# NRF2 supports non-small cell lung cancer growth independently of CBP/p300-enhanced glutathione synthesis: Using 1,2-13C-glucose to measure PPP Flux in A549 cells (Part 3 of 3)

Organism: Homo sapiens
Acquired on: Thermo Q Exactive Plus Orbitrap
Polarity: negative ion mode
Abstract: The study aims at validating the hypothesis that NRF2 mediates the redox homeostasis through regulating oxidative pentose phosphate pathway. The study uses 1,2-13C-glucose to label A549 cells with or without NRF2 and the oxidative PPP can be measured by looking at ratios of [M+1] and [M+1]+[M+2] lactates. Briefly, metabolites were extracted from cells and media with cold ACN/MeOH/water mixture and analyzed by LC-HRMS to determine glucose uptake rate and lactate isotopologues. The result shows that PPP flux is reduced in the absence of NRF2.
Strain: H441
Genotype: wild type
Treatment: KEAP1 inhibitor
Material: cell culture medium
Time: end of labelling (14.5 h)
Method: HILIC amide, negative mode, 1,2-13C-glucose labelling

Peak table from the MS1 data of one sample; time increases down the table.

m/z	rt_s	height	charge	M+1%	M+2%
169.876	442	9.6e4	-	-	-
154.938	443	1.1e5	-	-	-
116.886	443	7.9e4	-	-	-
172.949	444	7.6e4	-	-	-
125.899	444	1.9e5	-	-	-
137.026	444	1.0e5	-	-	-
116.969	444	7.2e4	-	-	-
155.063	445	9.6e4	-	-	-
173.031	445	7.3e4	-	-	-
95.980	445	7.4e4	-	-	-
117.927	445	1.0e6	-	-	-
116.933	445	4.6e5	-	-	-
60.001	446	1.5e5	-	-	-
60.014	446	1.1e5	-	-	-
377.062	447	1.4e5	-	-	-
94.979	447	1.3e6	-	-	-
125.899	447	2.1e5	-	-	-
76.969	447	1.2e5	-	-	-
116.933	448	4.9e5	-	-	-
125.899	448	2.3e5	-	-	-
117.927	448	1.2e6	-	-	-
154.994	448	1.6e5	-	-	-
116.923	448	7.9e4	-	-	-
135.944	449	8.5e5	-	-	-
155.063	449	1.1e5	-	-	-
266.078	449	7.3e4	-	-	-
76.968	449	1.1e5	-	-	-
135.944	449	8.5e5	-	-	-
199.097	451	7.3e4	-	-	-
94.979	451	1.3e6	1	3	-
117.928	451	1.1e6	-	-	-
116.968	451	8.2e4	-	-	-
172.949	451	7.9e4	-	-	-
173.031	451	7.6e4	-	-	-
154.941	451	7.2e4	-	-	-
117.927	451	1.2e6	-	-	-
172.963	451	8.1e4	-	-	-
155.005	452	2.5e5	-	-	-
154.938	453	1.0e5	-	-	-
94.979	453	1.3e6	-	-	-
